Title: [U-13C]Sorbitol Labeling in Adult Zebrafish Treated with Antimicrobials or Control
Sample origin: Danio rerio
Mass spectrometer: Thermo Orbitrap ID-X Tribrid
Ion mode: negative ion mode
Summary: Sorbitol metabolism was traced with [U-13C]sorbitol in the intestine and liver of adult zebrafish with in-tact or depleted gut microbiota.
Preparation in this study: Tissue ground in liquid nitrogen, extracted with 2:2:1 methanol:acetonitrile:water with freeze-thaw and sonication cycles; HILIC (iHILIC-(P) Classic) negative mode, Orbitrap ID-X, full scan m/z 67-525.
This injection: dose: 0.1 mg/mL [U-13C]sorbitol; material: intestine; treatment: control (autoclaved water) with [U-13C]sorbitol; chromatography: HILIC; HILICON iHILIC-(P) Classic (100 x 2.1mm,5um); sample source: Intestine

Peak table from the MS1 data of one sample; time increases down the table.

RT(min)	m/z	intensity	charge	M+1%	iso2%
6.16	196.059	7.4e3	-	-	-
6.17	115.060	7.8e4	-	-	-
6.17	157.037	8.3e3	-	-	-
6.17	196.061	5.0e3	-	-	-
6.17	116.069	4.5e3	-	-	-
6.18	78.919	1.1e5	-	-	-
6.21	124.991	2.1e4	-	-	-
6.21	114.058	2.0e4	1	8	14
6.21	328.045	4.6e3	-	-	-
6.22	114.059	1.1e4	-	-	-
6.22	114.060	5.3e3	-	-	-
6.22	169.851	4.6e3	-	-	-
6.24	140.919	6.6e3	-	-	-
6.24	116.068	4.9e3	-	-	-
6.25	128.035	1.5e4	1	8	-
6.25	217.004	1.3e4	-	-	-
6.25	121.031	1.2e4	-	-	-
6.25	142.917	6.8e3	-	-	-
6.25	293.178	5.7e3	1	22	-
6.25	531.300	4.7e3	-	-	-
6.25	156.992	4.5e3	-	-	-
6.27	80.917	1.4e5	-	-	-
6.27	78.919	1.2e5	-	-	-
6.27	270.946	6.5e3	-	-	-
6.27	212.061	4.4e3	-	-	-
6.28	198.076	8.5e3	1	10	-
6.29	272.944	5.4e3	-	-	-
6.30	198.075	1.1e4	1	8	-
6.30	212.059	5.6e3	-	-	-
6.30	117.069	4.4e3	-	-	-
6.32	189.042	7.6e3	-	-	-
6.33	179.057	6.9e3	-	-	-
6.34	283.080	1.0e4	-	-	-
6.34	169.851	7.9e3	-	-	-
6.34	345.080	5.2e3	-	-	-
6.35	80.917	1.2e5	-	-	-
6.36	101.025	4.2e3	-	-	-
6.37	80.917	1.3e5	-	-	-
6.37	116.074	2.0e4	-	-	-
6.37	171.847	4.6e3	-	-	-
6.39	78.919	1.1e5	-	-	-
6.39	322.114	1.2e4	-	-	-
6.39	300.992	4.5e3	-	-	-
6.40	169.849	1.6e4	-	-	-
6.40	141.020	1.2e4	-	-	-
6.40	221.073	4.6e3	-	-	-
6.41	284.062	1.9e4	1	9	-
6.41	121.031	1.2e4	-	-	-
6.41	167.851	1.0e4	-	-	-
6.41	176.817	4.1e3	-	-	-
6.42	155.002	1.5e5	-	-	-
6.42	134.028	9.2e3	-	-	-
6.42	221.071	5.1e3	-	-	-
6.44	144.066	9.0e3	-	-	-
6.45	111.020	4.7e3	-	-	-
6.46	173.093	8.3e3	-	-	-
6.46	236.004	4.7e3	-	-	-
6.46	151.043	4.3e3	-	-	-
6.47	259.068	7.7e3	-	-	-
6.47	256.059	7.5e3	1	15	29
6.47	178.815	5.9e3	-	-	-
6.47	302.006	5.5e3	-	-	-
6.47	129.056	5.2e3	-	-	-
6.48	283.079	6.1e4	1	6	-
6.48	280.103	6.9e3	-	-	-
6.48	220.082	6.2e3	-	-	-
6.48	318.001	5.3e3	1	16	-
6.49	316.003	5.6e3	-	-	-
6.50	189.040	2.6e4	-	-	-
6.50	68.996	2.2e4	-	-	-
6.52	125.900	2.2e4	-	-	-
6.52	115.040	4.7e3	-	-	-
6.53	248.151	1.6e5	1	5	1
6.53	174.113	1.4e4	1	7	-
6.53	146.046	1.4e4	-	-	-
6.53	75.009	4.7e3	-	-	-
6.53	256.236	4.6e3	-	-	-
6.54	179.056	3.6e4	1	3	-
6.54	162.982	3.1e4	-	-	-
6.54	142.020	1.6e4	-	-	-
6.55	116.035	8.7e4	-	-	-
6.55	68.996	3.2e4	-	-	-
6.55	114.936	1.8e4	-	-	-
6.55	201.025	5.5e3	-	-	-
6.56	130.087	5.6e4	-	-	-
6.57	116.072	1.4e5	-	-	-
6.57	68.996	2.7e4	-	-	-
6.58	202.079	7.9e3	-	-	-
6.59	83.025	1.1e4	-	-	-
6.60	162.982	3.4e4	1	2	-
6.61	94.981	2.8e4	-	-	-
6.61	125.900	2.5e4	-	-	-
6.61	88.040	7.4e3	-	-	-
6.62	272.054	4.7e4	1	5	-
6.62	217.003	4.7e4	-	-	-
6.62	289.177	2.3e4	1	9	-
6.62	156.991	1.5e4	-	-	-
6.62	147.946	5.7e3	-	-	-
6.62	301.088	4.4e3	-	-	-
6.65	274.051	1.2e4	-	-	-
6.65	296.098	1.1e4	-	-	-
6.66	125.900	2.7e4	-	-	-
6.66	166.037	7.4e3	-	-	-
6.67	138.023	6.5e3	-	-	-
6.68	236.078	9.1e4	1	3	-
6.68	248.973	8.0e3	-	-	-
6.69	116.035	1.2e5	-	-	-
6.70	141.020	7.9e3	-	-	-
6.70	402.119	4.3e3	-	-	-
6.71	73.029	2.6e4	-	-	-
6.71	165.037	8.5e3	-	-	-
6.71	250.087	5.2e3	-	-	-
6.72	117.019	8.7e3	-	-	-
6.74	181.072	2.3e4	-	-	-
6.75	220.119	8.6e4	1	2	4
6.75	187.092	5.1e4	-	-	-
6.75	146.082	2.9e4	1	4	-
6.75	211.028	1.1e4	-	-	-
6.75	247.036	4.9e3	-	-	-
6.76	174.958	4.2e3	-	-	-
6.77	138.023	1.1e5	1	1	-
6.77	236.059	6.6e3	-	-	-
6.77	121.031	6.3e3	-	-	-
6.77	105.020	6.3e3	-	-	-
6.78	221.122	4.1e3	-	-	-
6.79	178.037	9.7e3	-	-	-
6.81	224.076	9.6e3	1	11	-
6.81	458.152	4.4e3	1	22	-
6.81	178.038	4.2e3	-	-	-
6.82	105.019	1.3e4	-	-	-
6.82	75.009	7.3e3	-	-	-
6.87	253.092	8.5e3	1	14	-
6.87	303.069	4.2e3	-	-	-
6.88	193.071	9.3e3	-	-	-
6.88	284.062	6.2e3	-	-	-
6.88	229.048	5.1e3	-	-	-
6.88	96.970	4.5e3	-	-	-
6.89	252.073	8.4e3	-	-	-
6.89	256.067	7.4e3	1	12	-
6.90	193.073	4.8e3	-	-	-
6.92	133.039	7.4e3	-	-	-
6.93	218.139	1.5e4	1	9	-
6.93	127.015	4.5e3	-	-	-
6.97	141.020	7.5e3	-	-	-
6.98	114.936	1.6e4	-	-	-
6.99	132.039	7.4e4	-	-	-
6.99	141.020	1.0e4	-	-	-
6.99	78.919	5.6e3	-	-	-
7.00	87.045	1.1e5	-	-	-
7.00	146.966	5.5e4	-	-	-
7.00	75.009	5.7e3	-	-	-
7.02	254.015	1.6e4	-	-	-
7.02	78.919	1.3e4	-	-	-
7.02	103.004	7.1e3	-	-	-
7.02	127.051	4.8e3	-	-	-
7.04	125.900	4.2e4	-	-	-
7.04	180.059	4.9e3	-	-	-
7.04	134.866	4.8e3	-	-	-
7.05	132.868	1.1e4	-	-	-
7.05	260.980	4.8e3	-	-	-
7.05	119.947	4.8e3	-	-	-
7.06	134.895	3.2e4	-	-	-
7.06	136.892	5.5e3	-	-	-
7.07	87.045	1.1e5	1	2	-
7.07	125.900	4.8e4	-	-	-
7.07	174.958	5.6e3	-	-	-
7.07	228.995	5.6e3	-	-	-
7.07	267.098	5.0e3	1	17	-
7.07	134.865	4.3e3	-	-	-
7.08	123.902	1.0e5	-	-	-
7.08	68.996	7.4e3	-	-	-
7.09	180.062	2.3e4	-	-	-
7.10	163.040	7.6e3	-	-	-
7.11	101.025	1.3e5	1	1	-
7.11	180.069	8.5e3	-	-	-
7.12	180.071	1.9e4	-	-	-
7.12	182.071	4.4e3	-	-	-
7.13	215.038	1.2e4	-	-	-
7.13	238.025	5.6e3	-	-	-
7.13	144.038	4.7e3	-	-	-
7.14	215.039	1.1e4	-	-	-
7.14	163.040	9.3e3	-	-	-
7.14	359.120	5.5e3	-	-	-
7.14	149.047	4.2e3	-	-	-
7.15	71.014	7.0e4	-	-	-
7.15	360.131	5.0e4	1	12	-
7.15	211.030	4.9e3	-	-	-
7.15	162.049	4.4e3	-	-	-
7.16	179.061	7.5e3	-	-	-
7.17	367.106	6.6e3	-	-	-
7.17	262.070	5.7e3	-	-	-
7.17	125.024	4.3e3	-	-	-
7.18	113.025	1.5e5	-	-	-
7.18	87.009	1.9e4	-	-	-
7.18	211.028	9.5e3	-	-	-
7.18	240.080	9.3e3	1	14	-
7.18	179.060	8.5e3	-	-	-
7.18	243.055	5.7e3	1	28	-
7.19	102.056	1.2e5	1	1	-
7.19	152.996	4.2e3	-	-	-
7.20	85.029	5.9e3	-	-	-
7.20	179.051	4.3e3	-	-	-
7.21	113.025	1.3e5	-	-	-
7.21	218.035	6.6e3	-	-	-
7.21	162.984	5.4e3	-	-	-
7.21	103.041	5.2e3	-	-	-
7.22	180.062	3.8e4	-	-	-
7.22	120.039	4.8e3	-	-	-
7.23	214.066	6.1e4	-	-	-
7.23	180.073	9.8e3	-	-	-
7.23	217.037	6.2e3	-	-	-
7.24	115.051	5.8e3	-	-	-
7.26	179.061	6.2e3	-	-	-
7.26	245.114	4.2e3	-	-	-
7.27	119.947	7.3e3	-	-	-
7.27	275.054	5.3e3	-	-	-
7.28	114.936	2.4e4	-	-	-
7.28	105.019	1.1e4	-	-	-
7.28	89.026	4.6e3	-	-	-
7.29	180.030	3.3e4	1	6	-
7.29	116.934	6.6e3	-	-	-
7.29	225.051	5.7e3	-	-	-
7.29	283.267	4.3e3	-	-	-
7.30	123.902	1.2e5	-	-	-
7.30	101.025	9.8e4	-	-	-
7.30	181.071	4.8e3	-	-	-
7.31	189.088	5.5e3	-	-	-
7.33	88.041	6.4e4	-	-	-
7.33	215.027	9.3e3	-	-	-
7.33	164.035	6.6e3	-	-	-
7.34	125.900	5.6e4	-	-	-
7.34	183.004	4.4e3	-	-	-
7.34	156.992	4.1e3	-	-	-
7.35	226.997	1.2e5	-	-	-
7.35	123.902	1.1e5	-	-	-
7.35	157.125	4.4e3	-	-	-
7.35	179.052	4.2e3	-	-	-
7.37	87.009	5.9e3	-	-	-
7.38	429.127	6.6e3	-	-	-
7.39	68.996	1.2e4	-	-	-
7.39	134.865	5.4e3	-	-	-
7.39	83.025	4.4e3	-	-	-
7.40	136.863	7.0e3	-	-	-
7.40	141.020	4.8e3	-	-	-
7.40	102.057	4.7e3	-	-	-
7.41	134.866	1.3e4	-	-	-
7.41	218.035	1.0e4	-	-	-
7.41	283.266	5.3e3	-	-	-
7.41	217.038	4.8e3	-	-	-
7.41	254.017	4.4e3	-	-	-
7.41	226.012	4.3e3	-	-	-
7.41	175.072	4.2e3	-	-	-
7.42	215.027	1.2e4	-	-	-
7.42	197.809	8.2e3	-	-	-
7.42	195.812	6.1e3	-	-	-
7.42	217.024	4.5e3	-	-	-
7.44	130.087	2.6e4	-	-	-
7.44	199.805	5.8e3	-	-	-
7.46	149.046	7.5e4	1	2	3
7.46	136.892	3.4e4	-	-	-
7.46	197.808	1.5e4	-	-	-
7.46	195.811	1.0e4	-	-	-
7.46	142.998	8.8e3	-	-	-
7.46	135.895	7.2e3	-	-	-
7.46	141.020	5.9e3	-	-	-
7.46	99.009	5.3e3	-	-	-
7.50	167.013	6.1e3	-	-	-
7.52	92.928	4.8e4	-	-	-
7.52	180.061	5.5e3	-	-	-
7.53	94.925	2.5e4	-	-	-
7.53	187.061	7.4e3	-	-	-
7.53	116.972	6.9e3	-	-	-
7.54	103.041	6.2e3	-	-	-
7.54	195.088	4.3e3	-	-	-
7.55	186.088	4.3e3	-	-	-
7.57	237.088	1.2e4	-	-	-
7.58	130.957	5.9e3	-	-	-
7.59	215.027	2.3e4	-	-	-
7.59	173.093	7.1e3	-	-	-
7.59	217.024	6.9e3	-	-	-
7.59	179.052	4.7e3	-	-	-
7.60	143.035	1.1e5	-	-	-
7.60	283.266	5.2e3	-	-	-
7.61	103.041	7.2e3	-	-	-
7.61	116.973	5.6e3	-	-	-
7.61	293.178	4.2e3	-	-	-
7.62	375.090	2.2e4	-	-	-
7.62	217.037	1.4e4	-	-	-
7.62	245.114	1.2e4	-	-	-
7.62	179.052	5.1e3	-	-	-
7.63	101.025	1.4e5	-	-	-
7.63	167.013	4.3e4	1	3	3
7.63	218.042	2.1e4	1	9	9
7.63	179.061	9.5e3	-	-	-
7.63	179.061	7.6e3	-	-	-
7.63	316.117	5.1e3	-	-	-
7.64	71.014	7.9e4	-	-	-
7.64	240.080	1.4e4	1	14	10
7.64	255.235	1.0e4	-	-	-
7.64	279.098	5.4e3	-	-	-
7.64	167.838	4.9e3	-	-	-
7.64	162.049	4.5e3	-	-	-
7.64	144.038	4.5e3	-	-	-
7.65	208.986	8.4e3	-	-	-
7.65	377.096	6.9e3	-	-	-
7.65	245.116	6.7e3	1	25	-
7.65	143.035	1.4e5	1	1	-
7.65	113.025	1.4e5	1	1	-
7.65	376.084	6.8e4	1	12	-
7.65	310.097	3.7e4	1	10	2
7.65	87.009	1.6e4	-	-	-
7.65	341.119	8.2e3	-	-	-
7.65	220.039	8.0e3	-	-	-
7.65	218.044	7.1e3	-	-	-
7.65	227.103	6.2e3	-	-	-
7.65	99.009	4.8e3	-	-	-
7.66	98.967	1.6e4	-	-	-
7.66	169.835	8.1e3	-	-	-
7.66	162.839	8.0e3	-	-	-
7.66	182.066	5.6e3	-	-	-
7.66	401.105	5.2e3	-	-	-
7.66	219.033	4.9e3	-	-	-
7.67	71.014	7.5e4	1	1	-
7.67	160.842	7.1e3	-	-	-
7.67	197.810	5.7e3	-	-	-
7.67	145.014	5.0e3	-	-	-
7.68	134.895	1.5e5	-	-	-
7.68	182.066	5.6e3	-	-	-
7.68	85.029	5.6e3	-	-	-
7.70	96.970	8.6e4	-	-	-
7.70	71.014	7.2e4	-	-	-
7.71	171.832	5.3e3	-	-	-
7.73	129.019	7.9e3	-	-	-
7.73	99.009	4.9e3	-	-	-
7.73	132.030	4.8e3	-	-	-
7.74	101.025	1.5e5	-	-	-
7.74	136.892	3.1e4	-	-	-
7.74	199.805	7.1e3	-	-	-
7.74	195.812	6.4e3	-	-	-
7.75	167.836	9.6e3	-	-	-
7.75	169.834	8.3e3	-	-	-
7.75	110.976	7.6e3	-	-	-
7.75	136.863	5.3e3	-	-	-
7.76	80.965	1.1e4	-	-	-
7.76	191.019	5.0e3	-	-	-
7.77	123.902	1.2e5	-	-	-
7.77	197.808	1.8e4	-	-	-
7.77	205.083	1.3e4	1	9	-
7.77	195.811	9.3e3	-	-	-
7.77	173.010	5.6e3	-	-	-
7.78	130.087	3.2e4	-	-	-
7.78	174.957	2.1e4	-	-	-
7.78	136.863	4.7e3	-	-	-
7.79	242.052	6.5e4	-	-	-
7.79	132.868	2.9e4	-	-	-
7.79	213.017	6.3e3	-	-	-
7.79	129.056	4.9e3	-	-	-
7.80	134.866	1.1e4	-	-	-
7.80	119.947	7.2e3	-	-	-
7.80	116.934	5.4e3	-	-	-
7.80	99.009	4.6e3	-	-	-
7.80	246.109	4.1e3	-	-	-
7.81	182.989	8.2e4	-	-	-
7.81	217.003	3.6e4	-	-	-
7.81	101.024	3.4e4	-	-	-
7.81	73.029	2.5e4	-	-	-
7.81	114.936	1.9e4	-	-	-
7.81	146.966	1.6e4	-	-	-
7.81	156.991	1.2e4	-	-	-
7.81	194.032	9.8e3	-	-	-
7.81	202.079	6.1e3	-	-	-
7.81	243.011	5.2e3	-	-	-
7.82	123.902	1.3e5	-	-	-
7.82	125.900	6.0e4	-	-	-
7.82	103.040	2.5e4	-	-	-
7.82	68.996	2.3e4	-	-	-
7.82	254.015	1.4e4	-	-	-
7.82	83.025	1.1e4	-	-	-
7.82	174.041	9.0e3	-	-	-
7.82	168.078	8.7e3	-	-	-
7.82	127.897	7.6e3	-	-	-
7.82	128.035	7.0e3	-	-	-
7.82	75.009	5.8e3	-	-	-
7.83	194.033	5.2e3	-	-	-
7.84	116.072	1.5e4	1	4	-
7.84	132.869	4.5e3	-	-	-
7.85	166.039	1.4e4	-	-	-
7.85	141.020	1.1e4	-	-	-
7.86	89.025	1.5e5	-	-	-
7.86	297.108	1.2e4	-	-	-
7.86	310.126	7.8e3	1	14	-
7.86	188.020	4.5e3	-	-	-
7.87	168.036	5.0e3	-	-	-
7.88	125.900	3.7e4	-	-	-
7.89	114.937	6.5e3	-	-	-
7.90	179.058	8.8e3	-	-	-
7.90	166.040	5.7e3	-	-	-
7.90	73.030	5.2e3	-	-	-
7.90	101.025	4.8e3	-	-	-
7.92	212.065	1.5e4	1	11	-
